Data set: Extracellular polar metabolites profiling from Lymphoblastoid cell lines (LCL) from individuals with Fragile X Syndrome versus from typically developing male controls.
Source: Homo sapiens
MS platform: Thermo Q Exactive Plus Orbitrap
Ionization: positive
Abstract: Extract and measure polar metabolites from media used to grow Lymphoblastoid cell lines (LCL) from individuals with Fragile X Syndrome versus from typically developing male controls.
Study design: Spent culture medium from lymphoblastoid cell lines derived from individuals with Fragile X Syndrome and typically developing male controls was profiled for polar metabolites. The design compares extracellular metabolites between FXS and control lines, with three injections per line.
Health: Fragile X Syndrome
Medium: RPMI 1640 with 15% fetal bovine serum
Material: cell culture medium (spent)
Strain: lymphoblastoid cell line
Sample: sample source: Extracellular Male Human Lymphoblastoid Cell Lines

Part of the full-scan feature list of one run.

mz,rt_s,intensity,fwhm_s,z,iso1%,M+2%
131.081,230,3.4e4,23,-,-,-
206.139,230,3.1e4,17,-,-,-
154.061,231,3.5e5,20,-,-,-
142.086,231,2.4e5,20,-,-,-
271.074,231,2.3e5,20,-,-,-
230.247,231,1.8e5,26,1,19,-
286.103,231,8.4e4,17,-,-,-
206.103,231,4.2e4,49,-,-,-
229.191,231,3.8e4,65,-,-,-
160.133,231,3.7e4,30,-,-,-
214.108,231,3.6e4,10,-,-,-
174.131,231,3.2e4,16,-,-,-
70.066,233,4.1e5,7,-,-,-
198.076,233,1.2e5,27,-,-,-
170.058,233,7.9e4,17,-,-,-
111.020,233,7.3e4,9,-,-,-
339.264,233,6.5e4,32,-,-,-
140.070,233,5.8e4,22,-,-,-
154.912,233,5.3e4,35,-,-,-
274.054,233,4.7e4,12,-,-,-
111.044,233,4.1e4,16,-,-,-
321.059,233,3.8e4,14,-,-,-
235.080,233,3.8e4,23,-,-,-
164.070,233,3.7e4,14,-,-,-
161.096,233,3.3e4,14,-,-,-
156.102,233,3.1e4,7,-,-,-
283.103,234,4.1e5,23,1,16,-
377.145,234,2.9e5,22,1,22,-
122.060,234,1.2e5,17,-,-,-
250.051,234,1.1e5,79,-,-,-
186.076,234,1.0e5,19,-,-,-
285.200,234,5.1e4,84,-,-,-
206.081,234,4.8e4,14,-,-,-
305.085,236,1.3e5,22,-,-,-
206.117,236,6.0e4,38,-,-,-
185.092,236,4.3e4,29,-,-,-
186.124,236,4.0e4,13,-,-,-
136.062,237,5.2e4,12,-,-,-
205.108,237,4.6e4,6,-,-,-
420.331,237,4.4e4,101,-,-,-
261.121,237,4.2e4,26,-,-,-
182.084,237,3.9e4,20,-,-,-
188.129,237,3.2e4,10,-,-,-
399.127,239,8.4e4,20,-,-,-
133.079,239,5.0e4,35,-,-,-
74.099,239,4.2e4,10,-,-,-
369.428,239,4.1e4,27,-,-,-
245.149,239,4.0e4,32,-,-,-
169.061,240,7.3e4,33,-,-,-
169.072,240,3.4e4,17,-,-,-
167.081,241,1.4e5,33,-,-,-
209.128,241,5.2e4,20,-,-,-
154.123,241,3.9e4,55,-,-,-
162.055,243,1.6e5,14,-,-,-
169.108,243,4.5e4,107,-,-,-
173.165,243,4.3e4,32,-,-,-
209.102,243,3.9e4,13,-,-,-
232.169,243,3.8e4,22,-,-,-
172.112,243,3.7e4,19,-,-,-
184.108,243,3.4e4,20,-,-,-
89.073,243,2.5e4,12,-,-,-
212.212,244,5.0e4,114,-,-,-
177.077,244,3.9e4,45,-,-,-
187.098,244,3.6e4,6,-,-,-
161.082,244,3.5e4,20,-,-,-
334.142,244,3.0e4,6,-,-,-
180.088,246,3.0e5,22,-,-,-
158.081,246,1.7e5,29,-,-,-
133.105,246,3.9e4,45,-,-,-
247.129,246,3.5e4,12,-,-,-
269.211,246,3.4e4,16,-,-,-
140.070,247,9.5e4,14,-,-,-
134.117,247,3.7e4,17,-,-,-
194.081,249,5.0e4,23,-,-,-
113.103,249,4.3e4,30,-,-,-
226.107,249,3.2e4,19,-,-,-
357.087,250,9.2e4,25,-,-,-
211.107,250,5.0e4,19,-,-,-
263.081,250,4.5e4,19,-,-,-
183.088,250,4.2e4,32,-,-,-
181.133,250,4.0e4,16,-,-,-
173.081,250,4.0e4,12,-,-,-
257.149,252,1.6e5,32,-,-,-
140.070,252,1.2e5,13,-,-,-
233.067,252,5.0e4,12,-,-,-
134.096,252,4.8e4,19,-,-,-
388.341,252,4.6e4,104,-,-,-
85.029,252,4.4e4,22,-,-,-
225.123,252,3.8e4,16,-,-,-
273.059,253,2.6e5,16,-,-,-
91.055,253,1.4e5,12,-,-,-
119.090,253,6.4e4,71,-,-,-
335.084,253,6.3e4,23,-,-,-
180.065,254,2.8e5,19,-,-,-
268.104,254,8.5e4,14,-,-,-
289.033,254,7.2e4,14,-,-,-
230.139,254,5.5e4,26,-,-,-
138.043,254,5.4e4,12,-,-,-
175.119,254,5.0e4,90,-,-,-
163.133,254,4.6e4,125,-,-,-
111.075,254,3.2e4,19,-,-,-
296.135,256,2.8e5,16,-,-,-
138.091,256,4.0e4,10,-,-,-
228.123,256,3.5e4,9,-,-,-
197.128,257,2.6e5,22,-,-,-
91.054,257,1.6e5,29,-,-,-
71.069,257,3.9e4,10,-,-,-
227.102,259,1.8e5,32,-,-,-
417.376,259,5.5e4,143,-,-,-
123.067,259,5.4e4,46,-,-,-
216.123,259,5.0e4,27,-,-,-
520.374,259,3.7e4,17,-,-,-
257.113,260,3.3e5,19,-,-,-
114.037,260,2.8e5,12,-,-,-
129.139,260,6.5e4,135,-,-,-
133.101,260,3.5e4,9,-,-,-
153.066,262,3.7e5,22,-,-,-
419.061,262,1.1e5,35,-,-,-
224.111,262,8.6e4,103,-,-,-
184.206,262,5.9e4,66,-,-,-
136.112,262,5.8e4,45,-,-,-
684.201,262,4.3e4,22,-,-,-
143.154,263,2.6e5,30,-,-,-
669.203,263,1.4e5,20,1,37,-
155.081,263,7.9e4,101,-,-,-
198.017,263,6.8e4,45,-,-,-
183.149,263,6.0e4,137,-,-,-
132.056,263,5.7e4,114,-,-,-
264.144,263,4.3e4,11,-,-,-
110.071,265,4.1e5,120,-,-,-
353.134,265,2.3e5,24,-,-,-
289.100,265,1.9e5,36,-,-,-
353.145,265,1.1e5,29,-,-,-
156.042,265,7.5e4,40,-,-,-
221.092,265,6.8e4,17,-,-,-
190.126,265,6.2e4,61,-,-,-
150.066,265,6.0e4,79,-,-,-
106.086,265,5.7e4,85,-,-,-
134.027,265,5.0e4,10,-,-,-
182.092,265,5.0e4,82,-,-,-
98.984,265,4.3e4,50,-,-,-
305.124,266,3.8e5,23,1,19,-
228.086,266,2.6e5,20,-,-,-
151.098,266,2.0e5,75,-,-,-
220.132,266,9.9e4,21,-,-,-
215.102,266,9.0e4,22,-,-,-
280.090,266,7.3e4,13,-,-,-
195.113,266,6.2e4,71,-,-,-
214.142,266,6.0e4,20,-,-,-
99.075,266,5.5e4,39,-,-,-
179.118,266,4.9e4,19,-,-,-
140.037,266,4.8e4,14,-,-,-
141.077,266,4.7e4,27,-,-,-
121.076,266,4.5e4,36,-,-,-
358.233,266,4.3e4,32,-,-,-
258.108,267,2.9e5,19,-,-,-
220.128,267,1.3e5,10,-,-,-
198.096,267,1.0e5,7,-,-,-
160.097,267,9.7e4,17,-,-,-
100.040,267,9.1e4,17,-,-,-
135.092,267,4.5e4,10,-,-,-
344.227,267,3.1e4,16,-,-,-
128.053,269,4.1e5,29,-,-,-
353.138,269,3.7e5,26,-,-,-
397.079,269,3.1e5,53,-,-,-
727.206,269,2.8e5,19,1,41,-
709.196,269,1.9e5,29,-,-,-
347.082,269,1.2e5,23,-,-,-
208.133,269,1.1e5,46,-,-,-
222.087,269,1.0e5,23,-,-,-
273.123,269,1.0e5,17,-,-,-
168.113,269,9.1e4,180,-,-,-
113.054,269,7.2e4,16,-,-,-
265.117,269,7.1e4,31,-,-,-
309.144,269,6.0e4,10,-,-,-
176.070,269,5.6e4,33,-,-,-
399.249,269,4.8e4,133,-,-,-
213.138,270,3.2e5,49,-,-,-
88.278,270,1.2e5,26,-,-,-
253.131,270,1.1e5,16,-,-,-
705.223,270,1.0e5,16,-,-,-
229.133,270,9.2e4,39,-,-,-
369.148,270,8.3e4,19,-,-,-
597.203,270,7.9e4,10,-,-,-
174.112,270,7.8e4,16,-,-,-
176.037,270,7.3e4,21,-,-,-
217.118,270,6.0e4,19,-,-,-
76.357,270,5.1e4,62,-,-,-
271.092,270,4.7e4,7,-,-,-
116.082,270,4.7e4,16,-,-,-
188.107,270,3.9e4,7,-,-,-
90.055,272,4.0e5,19,-,-,-
311.122,272,3.9e5,27,-,-,-
156.077,272,1.7e5,27,-,-,-
324.091,272,7.7e4,20,-,-,-
88.112,272,7.6e4,86,-,-,-
378.096,272,4.8e4,11,-,-,-
174.058,273,3.4e5,29,-,-,-
550.196,273,1.8e5,10,1,23,-
134.117,273,1.7e5,21,-,-,-
398.174,273,1.4e5,20,-,-,-
290.153,273,1.3e5,14,-,-,-
371.167,273,1.1e5,11,-,-,-
209.103,273,6.6e4,23,-,-,-
419.195,273,6.0e4,9,-,-,-
89.060,273,5.4e4,63,-,-,-
221.115,275,1.1e5,24,-,-,-
332.111,275,9.3e4,27,-,-,-
690.215,275,7.1e4,37,-,-,-
320.096,275,4.9e4,10,-,-,-
199.084,276,4.0e5,20,-,-,-
203.110,276,1.9e5,24,-,-,-
217.064,276,1.3e5,29,-,-,-
175.086,276,1.1e5,49,-,-,-
267.077,276,9.3e4,16,-,-,-
409.174,276,9.2e4,16,-,-,-
189.069,276,6.5e4,19,-,-,-
176.092,276,5.8e4,23,-,-,-
96.056,277,4.1e5,24,-,-,-
136.076,277,1.4e5,52,-,-,-
749.187,277,1.1e5,29,-,-,-
136.062,277,7.6e4,19,-,-,-
265.136,277,4.9e4,6,-,-,-
198.096,279,2.3e5,11,-,-,-
146.117,279,1.8e5,23,-,-,-
184.060,279,1.5e5,26,-,-,-
240.142,279,5.0e4,21,-,-,-
222.079,280,2.3e5,27,-,-,-
311.146,280,2.0e5,16,-,-,-
127.050,280,1.0e5,16,-,-,-
198.075,280,9.6e4,19,-,-,-
114.048,280,7.5e4,9,-,-,-
252.089,280,7.3e4,27,-,-,-
170.117,280,7.0e4,46,-,-,-
203.081,280,6.9e4,49,-,-,-
358.153,282,1.4e5,16,-,-,-
200.091,283,2.3e5,27,-,-,-
126.055,283,1.2e5,67,-,-,-
275.138,283,1.1e5,24,-,-,-
127.098,283,1.1e5,26,-,-,-
323.105,283,8.4e4,10,-,-,-
312.125,283,8.0e4,23,-,-,-
165.077,283,7.2e4,100,-,-,-
140.107,283,6.8e4,61,-,-,-
111.044,283,6.1e4,33,-,-,-
326.377,283,5.4e4,13,-,-,-
212.212,283,4.7e4,9,-,-,-
422.185,285,3.6e5,14,1,19,-
86.072,285,3.2e5,14,-,-,-
279.116,285,3.1e5,33,1,18,-
155.092,285,2.5e5,16,-,-,-
335.174,285,2.4e5,23,-,-,-
228.122,285,2.2e5,14,-,-,-
170.096,285,1.3e5,49,-,-,-
247.144,285,1.1e5,31,-,-,-
177.102,285,1.0e5,36,-,-,-
329.092,285,8.8e4,44,-,-,-
450.062,285,8.7e4,19,-,-,-
185.165,285,7.4e4,43,-,-,-
187.086,285,7.1e4,11,-,-,-
398.083,285,6.1e4,43,-,-,-
114.073,286,4.0e5,16,-,-,-
114.054,286,3.4e5,10,-,-,-
114.074,286,3.2e5,19,-,-,-
114.028,286,2.5e5,20,-,-,-
261.105,286,2.2e5,47,-,-,-
249.106,286,1.6e5,16,-,-,-
165.113,286,1.0e5,49,-,-,-
216.195,286,8.9e4,17,-,-,-
328.138,286,8.7e4,40,-,-,-
168.076,286,8.7e4,62,-,-,-
211.082,286,6.4e4,23,-,-,-
167.069,286,5.6e4,19,-,-,-
114.058,287,3.6e5,13,-,-,-
114.079,287,3.3e5,11,-,-,-
128.071,287,3.0e5,40,-,-,-
114.080,287,2.7e5,9,-,-,-
170.092,287,1.5e5,23,-,-,-
474.312,287,8.4e4,53,-,-,-
419.061,287,7.9e4,11,-,-,-
128.107,287,6.7e4,54,-,-,-
185.184,287,6.2e4,27,-,-,-
83.050,287,5.1e4,44,-,-,-
114.055,289,2.8e5,16,-,-,-
114.105,289,2.6e5,17,-,-,-
137.051,289,1.1e5,16,-,-,-
210.196,289,8.7e4,46,-,-,-
178.108,289,6.5e4,33,-,-,-
136.061,289,5.2e4,10,-,-,-
215.139,290,3.9e5,19,1,19,-
226.082,290,3.4e5,16,-,-,-
85.029,290,1.3e5,14,-,-,-
165.138,290,5.9e4,53,-,-,-
339.140,292,2.5e5,13,-,-,-
167.075,292,1.7e5,17,-,-,-
152.022,293,2.2e5,21,-,-,-
308.114,293,1.3e5,30,-,-,-
176.070,293,6.3e4,21,-,-,-
153.138,293,6.2e4,181,-,-,-
208.133,293,6.1e4,37,-,-,-
208.071,293,5.8e4,10,-,-,-
131.049,295,3.6e5,14,-,-,-
180.138,295,2.3e5,34,-,-,-
152.082,295,2.2e5,50,-,-,-
325.153,295,1.6e5,24,-,-,-
121.077,295,1.2e5,11,-,-,-
325.121,295,1.2e5,44,-,-,-
144.065,295,1.1e5,43,-,-,-
188.092,295,1.0e5,23,-,-,-
263.032,295,9.8e4,13,-,-,-
444.125,295,9.6e4,27,-,-,-
74.072,295,9.1e4,29,-,-,-
105.070,295,8.3e4,21,-,-,-
156.065,295,5.8e4,19,-,-,-
102.047,295,5.4e4,13,-,-,-
71.069,295,5.2e4,37,-,-,-
100.040,295,4.9e4,11,-,-,-
184.108,295,4.2e4,20,-,-,-
91.055,296,3.5e5,43,-,-,-
107.049,296,2.4e5,14,-,-,-
304.058,296,1.9e5,16,-,-,-
158.110,296,1.6e5,7,-,-,-
248.064,296,8.8e4,13,-,-,-
235.080,296,8.5e4,14,-,-,-
172.169,296,6.0e4,49,-,-,-
124.076,296,5.8e4,31,-,-,-
217.027,296,5.3e4,9,-,-,-
426.168,296,5.0e4,21,-,-,-
181.097,296,4.9e4,17,-,-,-
190.086,297,3.2e5,16,-,-,-
244.097,297,1.5e5,14,-,-,-
397.110,297,1.0e5,11,-,-,-
100.051,297,8.3e4,54,-,-,-
102.066,297,7.8e4,69,-,-,-
188.054,297,6.3e4,10,-,-,-
139.018,297,5.7e4,36,-,-,-
119.073,297,5.6e4,7,-,-,-
160.983,297,5.3e4,23,-,-,-
193.094,297,4.6e4,7,-,-,-
166.081,299,1.9e5,19,-,-,-
196.073,299,1.6e5,16,-,-,-
387.084,299,1.2e5,13,-,-,-
192.102,299,8.9e4,34,-,-,-
409.065,299,8.7e4,13,-,-,-
320.096,299,8.6e4,14,-,-,-
156.102,299,7.7e4,30,-,-,-
306.054,299,7.3e4,11,-,-,-
236.072,299,7.3e4,6,-,-,-
261.121,299,7.1e4,16,-,-,-
188.068,299,6.9e4,6,-,-,-
269.074,299,6.5e4,10,-,-,-
121.065,299,5.9e4,11,-,-,-
119.090,299,5.7e4,10,-,-,-
183.149,299,5.2e4,26,-,-,-
285.200,299,5.1e4,29,-,-,-
133.097,299,4.5e4,11,-,-,-
250.050,300,2.8e5,13,-,-,-
137.082,300,1.8e5,44,-,-,-
359.326,300,1.1e5,17,-,-,-
214.071,300,1.1e5,23,-,-,-
113.110,300,1.1e5,9,-,-,-
316.136,300,1.1e5,16,-,-,-
175.119,300,9.5e4,16,-,-,-
207.112,300,9.2e4,21,-,-,-
150.065,300,6.3e4,20,-,-,-
219.032,300,6.0e4,9,-,-,-
75.094,300,3.4e4,10,-,-,-
276.144,302,2.1e5,23,-,-,-
158.124,302,1.2e5,13,-,-,-
178.097,302,5.8e4,24,-,-,-
132.981,302,5.5e4,10,-,-,-
232.118,302,5.4e4,6,-,-,-
150.128,302,5.3e4,37,-,-,-
197.092,302,4.3e4,14,-,-,-
124.040,302,4.2e4,20,-,-,-
250.042,303,7.9e4,11,-,-,-
169.133,303,6.7e4,63,-,-,-
159.028,303,6.2e4,26,-,-,-
170.117,303,5.0e4,40,-,-,-
269.211,303,3.9e4,19,-,-,-
294.154,305,4.0e5,26,1,19,-
341.156,305,2.7e5,21,-,-,-
107.061,305,6.2e4,20,-,-,-
105.111,305,6.0e4,19,-,-,-
111.067,305,5.0e4,13,-,-,-
98.984,305,3.8e4,23,-,-,-
103.087,305,3.8e4,6,-,-,-
238.070,306,3.1e5,27,1,16,-
139.098,306,2.2e5,17,-,-,-
113.048,306,1.6e5,7,-,-,-
302.123,306,8.7e4,11,-,-,-
153.077,306,8.1e4,37,-,-,-
155.081,306,8.0e4,21,-,-,-
171.138,306,6.8e4,37,-,-,-
342.319,306,5.3e4,27,-,-,-
158.093,306,4.8e4,13,-,-,-
135.092,306,4.6e4,20,-,-,-
420.331,306,4.1e4,7,-,-,-
263.081,306,3.9e4,17,-,-,-
177.077,306,3.7e4,20,-,-,-
